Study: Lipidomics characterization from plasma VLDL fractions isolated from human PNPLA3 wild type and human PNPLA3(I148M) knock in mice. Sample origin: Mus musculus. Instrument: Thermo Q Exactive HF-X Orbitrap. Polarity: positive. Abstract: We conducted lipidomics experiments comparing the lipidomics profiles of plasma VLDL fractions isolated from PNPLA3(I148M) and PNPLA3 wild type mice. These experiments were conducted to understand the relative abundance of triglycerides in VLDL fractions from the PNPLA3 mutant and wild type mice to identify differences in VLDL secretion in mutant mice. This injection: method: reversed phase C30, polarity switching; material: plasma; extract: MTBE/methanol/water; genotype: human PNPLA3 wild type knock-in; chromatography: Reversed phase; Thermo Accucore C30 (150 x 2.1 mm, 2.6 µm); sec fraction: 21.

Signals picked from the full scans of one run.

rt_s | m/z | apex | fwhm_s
1230 | 360.1803 | 2.1e5 | 13
1230 | 210.0985 | 2.0e5 | 12
1230 | 294.1553 | 1.9e5 | 16
1230 | 263.1492 | 1.9e5 | 150
1230 | 913.7982 | 1.8e5 | 4
1230 | 771.6736 | 1.7e5 | 8
1230 | 202.1435 | 1.4e5 | 12
1231 | 806.7241 | 5.5e5 | 8
1231 | 976.7991 | 4.7e5 | 5
1231 | 1077.8809 | 4.6e5 | 3
1231 | 962.8156 | 3.9e5 | 4
1231 | 244.1656 | 3.1e5 | 88
1231 | 209.1536 | 3.0e5 | 74
1231 | 285.1670 | 2.8e5 | 310
1231 | 421.3519 | 2.4e5 | 83
1231 | 420.3320 | 1.9e5 | 23
1231 | 265.1328 | 1.7e5 | 8
1231 | 217.1201 | 1.7e5 | 17
1231 | 615.4880 | 1.6e5 | 11
1231 | 267.1567 | 1.3e5 | 10
1232 | 752.5212 | 3.2e5 | 45
1232 | 973.8644 | 2.6e5 | 7
1232 | 237.1335 | 2.4e5 | 137
1232 | 323.1453 | 2.2e5 | 87
1232 | 892.6878 | 2.0e5 | 9
1232 | 725.6878 | 1.9e5 | 26
1232 | 266.1966 | 1.8e5 | 7
1232 | 281.1596 | 1.6e5 | 6
1232 | 265.0034 | 1.5e5 | 7
1233 | 243.1453 | 3.8e5 | 273
1233 | 219.0859 | 1.9e5 | 6
1234 | 955.8085 | 1.8e5 | 5
1234 | 221.1011 | 1.7e5 | 9
1234 | 335.2189 | 1.4e5 | 10
1235 | 889.7268 | 3.3e5 | 5
1235 | 207.0853 | 2.9e5 | 18
1235 | 443.1831 | 2.8e5 | 23
1235 | 989.8655 | 2.3e5 | 5
1235 | 766.7189 | 1.8e5 | 19
1235 | 222.1348 | 1.5e5 | 4
1236 | 863.7113 | 4.6e5 | 7
1236 | 257.1607 | 2.2e5 | 206
1236 | 311.1827 | 1.8e5 | 9
1236 | 278.1600 | 1.2e5 | 5
1237 | 659.6047 | 2.1e5 | 212
1237 | 726.6115 | 2.1e5 | 8
1237 | 740.7024 | 1.5e5 | 5
1238 | 849.6957 | 2.8e5 | 5
1238 | 647.6271 | 2.3e5 | 13
1238 | 406.2930 | 2.1e5 | 9
1238 | 702.5371 | 2.1e5 | 8
1238 | 751.6333 | 1.4e5 | 9
1238 | 215.0791 | 3.6e5 | 167
1238 | 323.1824 | 1.9e5 | 7
1238 | 765.7205 | 1.7e5 | 6
1238 | 381.1498 | 1.5e5 | 9
1238 | 791.6906 | 1.4e5 | 8
1238 | 267.1568 | 1.4e5 | 3
1239 | 943.7169 | 4.3e5 | 8
1239 | 392.3135 | 3.4e5 | 138
1239 | 990.8273 | 2.8e5 | 3
1239 | 293.2698 | 2.7e5 | 82
1239 | 740.5776 | 2.4e5 | 10
1239 | 437.1935 | 1.7e5 | 9
1239 | 311.1446 | 1.5e5 | 11
1239 | 365.1920 | 1.5e5 | 6
1240 | 230.6915 | 3.1e5 | 10
1240 | 818.7234 | 2.6e5 | 5
1240 | 259.1401 | 2.5e5 | 333
1240 | 230.6985 | 2.5e5 | 5
1240 | 978.8149 | 2.1e5 | 5
1240 | 313.1980 | 1.8e5 | 8
1241 | 963.8133 | 4.8e5 | 6
1241 | 224.8585 | 3.2e5 | 8
1241 | 309.2279 | 2.3e5 | 148
1241 | 542.4267 | 2.0e5 | 46
1241 | 409.1983 | 1.6e5 | 8
1241 | 230.9490 | 1.6e5 | 5
1242 | 917.7012 | 5.6e5 | 6
1242 | 998.8164 | 4.8e5 | 12
1242 | 224.1946 | 4.1e5 | 6
1242 | 1020.8447 | 4.0e5 | 5
1242 | 954.7602 | 3.8e5 | 5
1242 | 224.4385 | 3.6e5 | 6
1242 | 388.2542 | 2.9e5 | 63
1242 | 224.4451 | 2.8e5 | 6
1242 | 265.1656 | 2.7e5 | 39
1242 | 248.0454 | 2.6e5 | 120
1242 | 425.3663 | 2.5e5 | 67
1242 | 231.1351 | 2.3e5 | 18
1242 | 351.3298 | 2.0e5 | 192
1242 | 743.6774 | 1.8e5 | 11
1243 | 1053.8805 | 3.3e5 | 4
1243 | 272.1548 | 3.1e5 | 71
1243 | 279.1064 | 2.7e5 | 134
1243 | 319.2844 | 2.5e5 | 18
1243 | 953.8022 | 2.4e5 | 5
1243 | 1015.7697 | 2.4e5 | 4
1243 | 313.9962 | 2.2e5 | 28
1243 | 266.1473 | 2.2e5 | 6
